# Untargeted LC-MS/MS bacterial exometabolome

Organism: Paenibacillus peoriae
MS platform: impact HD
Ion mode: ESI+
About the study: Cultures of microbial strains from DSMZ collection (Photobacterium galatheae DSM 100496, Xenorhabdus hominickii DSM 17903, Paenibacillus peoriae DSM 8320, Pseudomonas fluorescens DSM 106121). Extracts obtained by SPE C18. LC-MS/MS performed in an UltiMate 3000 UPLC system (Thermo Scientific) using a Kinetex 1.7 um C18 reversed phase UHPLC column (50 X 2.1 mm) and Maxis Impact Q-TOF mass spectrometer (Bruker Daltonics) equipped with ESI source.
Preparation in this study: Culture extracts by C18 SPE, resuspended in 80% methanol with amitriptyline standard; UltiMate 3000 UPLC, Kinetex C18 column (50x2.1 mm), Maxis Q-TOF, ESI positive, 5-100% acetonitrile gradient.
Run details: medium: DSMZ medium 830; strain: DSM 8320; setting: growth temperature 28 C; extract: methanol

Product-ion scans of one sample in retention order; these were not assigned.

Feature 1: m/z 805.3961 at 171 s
dominant | 428.2063
minor | 231.0927,331.1473,429.2096,575.2809,805.3959
trace | 120.0408,203.0950,217.1084,226.0947,234.0860,245.1061,323.1571,332.1499,378.1740,404.1541,430.2128,475.2315,576.2849

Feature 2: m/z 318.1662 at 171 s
dominant | 188.0422
major | 146.0251
minor | 86.0490,144.0452,159.0588,189.0454,205.0711
trace | 118.0247,130.0270,132.0429,141.0664,147.0283,170.0292

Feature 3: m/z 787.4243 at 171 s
dominant | 212.0775,327.1521
major | 350.1221,545.2908
minor | 120.0410,181.0679,184.0789,199.0808,213.0770,230.0902,294.1644,310.1244,328.1554,332.1100,351.1243,426.2264,435.2169,463.2127,546.2931,674.3171
trace | 312.1758,447.1804

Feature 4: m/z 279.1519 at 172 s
dominant | 120.0407
major | 86.0491,110.0292,170.0286
minor | 70.0138,84.0322,98.9310,103.0115,115.0133,116.9448,121.0459,130.0267,132.0437,134.9602,142.0285,156.0436,159.0587,171.0324
trace | 117.0172,166.0571,194.9749,251.0723

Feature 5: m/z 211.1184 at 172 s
dominant | 70.0137,138.0906,211.1189
major | 98.0150,114.0506,154.0400,183.1195
minor | 71.9928,86.0493,110.0273,127.0483,137.0330,139.0958,153.0320,155.1202,166.0917,194.0920,195.0638,209.1011
trace | 71.0170,156.1249,167.1248

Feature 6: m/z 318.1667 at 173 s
dominant | 188.0422
major | 146.0251
minor | 86.0492,132.0433,144.0455,159.0591,189.0455,205.0713
trace | 118.0246,120.0412,130.0275,141.0668,147.0281,170.0286

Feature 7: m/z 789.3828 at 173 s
dominant | 212.0779,327.1522
major | 350.1224
minor | 120.0411,184.0793,213.0778,230.0904,310.1240,328.1551,332.1097,351.1239,435.2164,447.1798,463.2127,545.2896,789.3837
trace | 167.0505,201.0972,436.2201,546.2895,560.2697,674.3173

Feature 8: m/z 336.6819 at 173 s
dominant | 116.0302,239.1283
major | 70.0134,242.1037,256.1567,283.1703,285.1857,313.1831
minor | 120.0406,127.0486,155.0485,157.0714,169.0773,174.0976,185.0747,197.0758,197.1002,217.1093,240.1317,265.1472,296.1544,314.1839

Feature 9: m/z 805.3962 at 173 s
dominant | 428.2066
minor | 120.0409,231.0932,331.1468,429.2094,575.2807,805.3970
trace | 110.0295,165.0697,203.0944,217.1086,226.0941,234.0855,245.1079,276.1154,323.1564,378.1731,400.2097,404.1542,430.2112,475.2323,576.2841

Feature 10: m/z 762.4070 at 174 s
dominant | 136.0390,227.1520,292.1120,421.1636
major | 199.1537,227.0796,258.0884,390.2296,518.2943,647.3409,648.3464
minor | 86.0500,116.0302,181.0677,245.0921,293.1152,355.1495,373.1621,405.2033,407.2575,534.2543,762.4053

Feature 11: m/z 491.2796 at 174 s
dominant | 136.0387
major | 116.0300,185.1362,279.1154
minor | 70.0136,72.0297,86.0495,120.0416,129.0649,137.0430,159.0594,183.1204,186.1390,201.0960,211.1179,213.1347,229.1316,233.1048,245.1065,261.1027,263.1198,280.1188

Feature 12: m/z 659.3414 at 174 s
dominant | 245.0924
minor | 70.0136,217.1089,246.0961,268.1466,392.1717,489.2304
trace | 143.0829,169.0660,171.0820,218.1120,316.1500,387.2292,415.2266,490.2332,560.2699,659.3423

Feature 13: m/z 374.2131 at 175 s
dominant | 129.0642,136.0391
major | 256.1452,292.1490,340.1740
minor | 70.0136,83.9966,84.0330,86.0493,115.0452,116.0302,119.0092,120.0413,132.0646,197.1014,198.0981,210.1346,226.0951,243.1126,254.1297,275.1203,357.2010

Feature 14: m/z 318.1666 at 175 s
dominant | 188.0423
major | 146.0249
minor | 86.0491,132.0432,144.0453,159.0591,170.0292,189.0457,205.0712
trace | 110.0301,118.0258,120.0414,129.0645,130.0274,141.0666,147.0291

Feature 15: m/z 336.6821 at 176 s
dominant | 116.0300,239.1283,313.1833
major | 70.0136,242.1030,256.1567,283.1706,285.1855
minor | 120.0407,127.0483,129.0644,155.0478,157.0717,169.0768,185.0742,197.0778,214.1057,217.1095,240.1311,265.1471,296.1550,314.1863

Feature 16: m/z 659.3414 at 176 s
dominant | 245.0923
minor | 70.0138,217.1090,246.0959,268.1464,392.1718,489.2301
trace | 143.0822,169.0665,171.0821,218.1123,316.1505,387.2300,415.2264,490.2339,560.2698,659.3442

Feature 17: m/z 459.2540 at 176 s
dominant | 263.1196,360.1802
major | 169.1023
minor | 70.0136,98.0155,126.0162,197.1019,264.1228,361.1838
trace | 72.0296,86.0489,120.0407,127.0489,129.0645,136.0400,155.0492,166.0548,167.0865,170.1071,195.0859,201.0973,362.1903

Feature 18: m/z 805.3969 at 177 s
dominant | 428.2064
minor | 231.0928,331.1467,429.2100,575.2817,805.3963
trace | 120.0407,195.0847,203.0949,217.0577,217.1084,226.0945,234.0852,245.1064,323.1575,332.1496,378.1743,404.1561,430.2108,475.2304,576.2841

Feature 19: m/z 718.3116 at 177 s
dominant | 245.0920
major | 136.0389,283.1264,311.1237
minor | 120.0410,244.1075,246.0951,284.1302,312.1269,341.1689,408.1679,409.1719
trace | 70.0135,155.0478,227.0800,233.1063,261.1054,342.1746,474.1978

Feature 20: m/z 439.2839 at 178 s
dominant | 229.1315,326.1931
minor | 70.0136,86.0492,98.0156,126.0164,183.1203,195.0852,211.1192,230.1349,327.1970
trace | 120.0406,167.0869,184.1230,212.1227,328.1983

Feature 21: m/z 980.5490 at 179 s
dominant | 753.4177
major | 754.4211,980.5488
minor | 228.1104,308.1812,325.1713,409.2351,537.2999,638.3522,639.3544,735.4056,755.4241,764.4341,865.4845,866.4899
trace | 200.1127,391.2246,620.3423,636.3717,656.3606,736.4019,765.4359

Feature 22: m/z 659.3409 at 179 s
dominant | 245.0925
minor | 70.0139,217.1090,246.0953,268.1467,392.1746,489.2303
trace | 120.0407,143.0820,169.0656,171.0816,197.1012,218.1121,244.1106,316.1497,387.2282,415.2266,490.2346,560.2687,657.3201,659.3423

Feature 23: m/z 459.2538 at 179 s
dominant | 263.1195,360.1803
major | 169.1025
minor | 70.0137,86.0493,98.0159,120.0413,126.0163,197.1016,264.1232,361.1835
trace | 72.0307,110.0294,116.0306,129.0647,136.0375,166.0547,170.1044,195.0871,201.0951,348.1780,362.1860

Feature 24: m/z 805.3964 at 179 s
dominant | 428.2063
minor | 231.0934,331.1479,429.2092,575.2808,805.3964
trace | 120.0415,203.0941,217.1086,226.0950,234.0859,245.1072,323.1570,378.1730,404.1551,430.2112,475.2326,576.2838

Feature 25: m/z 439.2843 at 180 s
dominant | 229.1316,326.1934
minor | 70.0137,86.0494,98.0157,126.0163,183.1202,211.1185,230.1345,327.1970
trace | 120.0413,129.0637,167.0867,184.1235,195.0852,328.1982,439.2841

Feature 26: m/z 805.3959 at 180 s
dominant | 428.2065
minor | 231.0933,331.1469,429.2093,575.2812,805.3960
trace | 120.0410,203.0948,217.1086,226.0951,234.0856,245.1071,323.1574,378.1743,404.1548,430.2108,475.2324,576.2849

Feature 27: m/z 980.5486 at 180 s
dominant | 753.4185
major | 754.4227,980.5484
minor | 228.1108,308.1811,325.1724,409.2347,537.3002,636.3720,638.3518,639.3519,755.4290,764.4332,865.4835,866.4901
trace | 200.1133,309.1856,391.2232,535.3215,620.3412,735.4066,867.4924

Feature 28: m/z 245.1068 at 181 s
dominant | 120.0409,154.0401
major | 86.0487,98.0156
minor | 70.0136,103.0105,121.0438,153.0324,155.0430,172.0810,217.1083,245.1074
trace | 84.0322,91.0080,111.9849,126.0388,131.0111,137.0343,148.0399,169.0577,170.0650,218.1110

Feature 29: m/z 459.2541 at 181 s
dominant | 263.1194,360.1805
major | 169.1022
minor | 70.0141,86.0495,98.0165,110.0289,116.0303,120.0416,126.0165,129.0644,136.0393,197.1019,201.0970,264.1228,348.1774,361.1826
trace | 155.0485,156.0436,159.0586,166.0542,229.1312

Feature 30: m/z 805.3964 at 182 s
dominant | 428.2065
minor | 231.0929,331.1476,429.2097,575.2816,805.3970
trace | 120.0408,195.0857,203.0947,217.1085,226.0954,234.0863,245.1069,323.1577,332.1505,378.1749,404.1549,430.2110,475.2325,576.2841

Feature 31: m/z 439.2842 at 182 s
dominant | 229.1316,326.1933
major | 183.1199
minor | 70.0135,86.0493,98.0155,116.0301,120.0414,126.0163,129.0644,211.1187,226.1314,230.1342,327.1970
trace | 84.0328,110.0296,136.0381,184.1232,195.0857,212.1212,217.1092,439.2859

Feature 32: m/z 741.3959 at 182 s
dominant | 741.3967
major | 230.0903,337.2098,365.2079,484.2874,512.2830
minor | 120.0415,155.0485,183.1204,217.1078,240.1486,245.1073,252.1123,268.1462,302.1260,310.1974,338.2128,399.1940,485.2901,513.2870,594.3236,595.3279

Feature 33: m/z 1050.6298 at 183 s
dominant | 838.5089
major | 739.4360,839.5135,1050.6287
minor | 197.1015,213.0982,296.1797,395.2557,426.2274,444.2401,496.3131,525.2985,543.3120,609.3973,640.3680,721.4282,725.4234,737.4604,740.4418,820.4980,821.4974,840.5128

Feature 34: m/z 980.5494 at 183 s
dominant | 753.4183
major | 754.4201,980.5490
minor | 200.1128,228.1111,308.1807,325.1738,409.2355,537.2994,636.3755,638.3506,639.3537,755.4250,764.4339,865.4821,866.4907
trace | 309.1843,428.2047,517.2339,620.3429,656.3625,735.4017

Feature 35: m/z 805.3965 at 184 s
dominant | 428.2066
minor | 203.0948,231.0934,331.1475,429.2097,575.2811,805.3965
trace | 120.0413,195.0857,217.1090,226.0950,234.0859,245.1071,323.1566,332.1513,378.1741,404.1560,430.2117,475.2322,576.2844

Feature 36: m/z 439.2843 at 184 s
dominant | 183.1202,211.1187,229.1315
major | 326.1931
minor | 70.0136,86.0489,98.0156,116.0301,120.0404,126.0162,129.0642,136.0393,184.1243,212.1220,226.1326,230.1349,324.2138,327.1968,439.2853
trace | 167.1221,217.1097,389.2108

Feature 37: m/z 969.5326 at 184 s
dominant | 643.3303
major | 284.1065,397.1991,644.3340,969.5351
minor | 228.1108,327.1898,369.2012,398.2018,496.2715,497.2731,610.3196,611.3210,645.3364,706.3799,723.4083,724.4088,742.4008,822.4761,823.4808
trace | 428.2063,468.2777

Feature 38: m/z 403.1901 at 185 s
dominant | 120.0405,155.0844,203.0947,231.0936
major | 70.0140,112.0708,211.1550,226.0957,331.1475,372.2140,378.1725
minor | 115.0460,169.1026,195.0867,198.0976,212.1140,217.0569,217.1103,224.1001,245.1063,314.1196,323.1572

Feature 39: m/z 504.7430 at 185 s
dominant | 185.0635,226.1317,233.0731
major | 116.0301,129.0644,167.0503,217.1092,245.1075,279.1164,389.2089
minor | 70.0135,136.0393,218.1125,227.1344,261.0705,320.1461,361.2113,371.1975,373.2123,374.6952,375.1966,390.2115

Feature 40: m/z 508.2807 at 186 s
dominant | 185.0635,217.1091,226.1319
major | 116.0298,129.0643,136.0390,167.0502,227.1353,233.0725,245.1073,279.1164,389.2086,390.2126
minor | 70.0138,120.0411,218.1125,234.0753,244.1442,337.2106,375.1971,504.2778,505.2814

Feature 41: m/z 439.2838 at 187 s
dominant | 183.1204,229.1311
major | 70.0137,120.0410,211.1190,326.1935
minor | 84.0332,86.0492,98.0153,104.0092,110.0297,116.0301,126.0169,129.0647,136.0397,184.1232,212.1199,217.1092,226.1327,230.1348,327.1983,345.1747

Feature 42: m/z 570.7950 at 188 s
dominant | 136.0388,217.1086,235.1219
major | 229.1311,245.1071,270.1004,337.2099
minor | 70.0136,120.0407,155.0481,215.1143,218.1115,236.1243,243.1119,263.1193,317.6555,365.2062,439.7238,440.2242,480.2515,502.2738,537.2764

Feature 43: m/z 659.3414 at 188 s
dominant | 344.1693
major | 141.0671,169.0668,227.0796,659.3391
minor | 70.0135,86.0494,116.0301,120.0410,129.0643,159.0581,199.0815,217.1109,229.0950,229.1311,245.1045,247.1100,263.1215,316.1477,326.1592,345.1716,360.1794

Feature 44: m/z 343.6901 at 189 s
dominant | 158.0634,183.1202
major | 70.0134,86.0496,214.1051,229.1313
minor | 110.0295,112.0457,120.0394,141.0669,155.0489,157.0746,159.0662,168.0497,169.0758,170.0659,185.0788,197.0759,199.1543,211.1189,217.1095,245.1641

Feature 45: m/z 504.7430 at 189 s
dominant | 185.0629,226.1316,233.0725
major | 116.0300,129.0640,167.0502,217.1089,245.1071,279.1154,389.2083
minor | 70.0134,120.0409,136.0390,186.0660,227.1346,261.0709,320.1459,361.2125,373.2125,374.6944,390.2110,407.2192

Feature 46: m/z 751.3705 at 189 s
dominant | 263.1192,326.1570,489.2295,751.3691
major | 197.1018,233.1056,261.1036,360.1795,490.2327
minor | 70.0129,136.0392,166.0544,169.1026,209.0664,262.1067,264.1245,327.1594,342.1674,374.1609,392.1716,461.2334,588.3026

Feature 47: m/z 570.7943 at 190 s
dominant | 136.0389,217.1092,235.1215
major | 229.1312,245.1076,270.1005,337.2100
minor | 70.0137,110.0294,120.0409,155.0479,183.1202,215.1158,218.1130,236.1245,263.1195,365.2063,439.7237,440.2218,480.2505,502.2732,537.2744

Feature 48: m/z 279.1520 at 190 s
dominant | 120.0410
minor | 103.0110,110.0292,115.0137,116.9457,121.0442,132.0433,156.0432,159.0594,170.0287,231.0890
trace | 70.0139,86.0491,98.9311,117.0183,130.0275,134.9612,142.0287,152.9734,171.0291,175.0586,194.9747

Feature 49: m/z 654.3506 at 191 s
dominant | 229.1314
major | 136.0390,299.1224,327.1201
minor | 230.1345,300.1260,328.1235,328.2100
trace | 70.0137,137.0420,426.1945

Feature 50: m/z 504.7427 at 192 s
dominant | 226.1312
major | 116.0298,129.0648,167.0499,185.0633,217.1083,233.0737,389.2082
minor | 70.0134,86.0487,120.0409,136.0397,183.1194,227.1346,230.0887,245.1069,261.0695,279.1162,320.1472,371.1973,373.2137,374.6946

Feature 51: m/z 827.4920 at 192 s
dominant | 274.1211,441.2640
major | 199.1171,243.1120,312.2141,342.1896,356.2062,442.2667,455.2823,554.3528,827.4907
minor | 86.0495,116.0308,217.1079,227.0804,229.1316,233.0728,245.1661,376.1392,387.2143,555.3576,699.3483

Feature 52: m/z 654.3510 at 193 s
dominant | 229.1316
major | 136.0389,299.1225,327.1199
minor | 230.1344,300.1258,328.1241,328.2094
trace | 70.0136,137.0426,197.1020,360.1803,426.1951,427.2473

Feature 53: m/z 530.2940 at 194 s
dominant | 229.1314
major | 127.0482,155.0482
minor | 70.0135,120.0409,230.1349,284.1223,302.1342
trace | 156.0506,183.1199,217.1085,245.1074,274.1356,376.2117,399.1927,530.2930

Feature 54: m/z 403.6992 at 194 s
dominant | 120.0408,245.0925
major | 169.0662,217.1090,219.1250,247.1228
minor | 70.0133,112.0701,121.0450,141.0665,211.1554,218.1110,220.1276,227.0811,246.0972,248.1263,296.1424,300.1551,316.1523,318.1659,372.2149,392.1839

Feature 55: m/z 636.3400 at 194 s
dominant | 233.1054,261.1036
major | 376.1761
minor | 70.0136,86.0491,116.0304,120.0404,136.0390,233.1413,234.1095,261.1402,262.1061,279.1164,358.2007,377.1798
trace | 129.0658,183.1197,211.1170,229.1307,234.1425,262.1425,280.1207

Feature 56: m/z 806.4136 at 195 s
dominant | 245.0923
major | 489.2297
minor | 120.0410,169.0664,217.1088,219.1250,246.0956,247.1227,316.1510,318.1673,392.1731,415.2256,490.2328,560.2689,562.2995,806.4138
trace | 288.1539,296.1444,420.2209,534.3044,561.2734,563.3033

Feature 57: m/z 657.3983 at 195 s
dominant | 360.1803
major | 263.1195
minor | 171.1185,199.1171,229.1315,264.1229,361.1836
trace | 70.0138,136.0389,169.1025,195.0851,197.1015,296.1808,298.1960,299.1226,327.1200,362.1859,395.2560,459.2549

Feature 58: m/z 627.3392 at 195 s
dominant | 136.0388,185.1360,213.1348
major | 217.1087,245.1066,270.1004,439.7236,521.2592,521.7606
minor | 86.0493,110.0294,214.1376,233.1059,261.1032,317.6541,337.2103,365.2065,376.2125,440.2239,480.2516,502.2730,537.2745

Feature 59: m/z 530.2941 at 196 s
dominant | 229.1315
major | 127.0484,155.0480
minor | 70.0136,120.0411,230.1344,284.1219
trace | 86.0495,128.0512,136.0390,156.0506,183.1199,217.1082,245.1069,274.1359,302.1347,376.2115,530.2974

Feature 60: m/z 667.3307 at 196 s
dominant | 116.0298,217.1086,227.0787,233.0731,358.1857
major | 185.0638,226.1319,245.1056
minor | 70.0136,86.0491,129.0642,136.0395,167.0511,228.0807,261.0716,326.1559,389.2047,441.2278,479.7526,537.2858,537.7888,633.3402
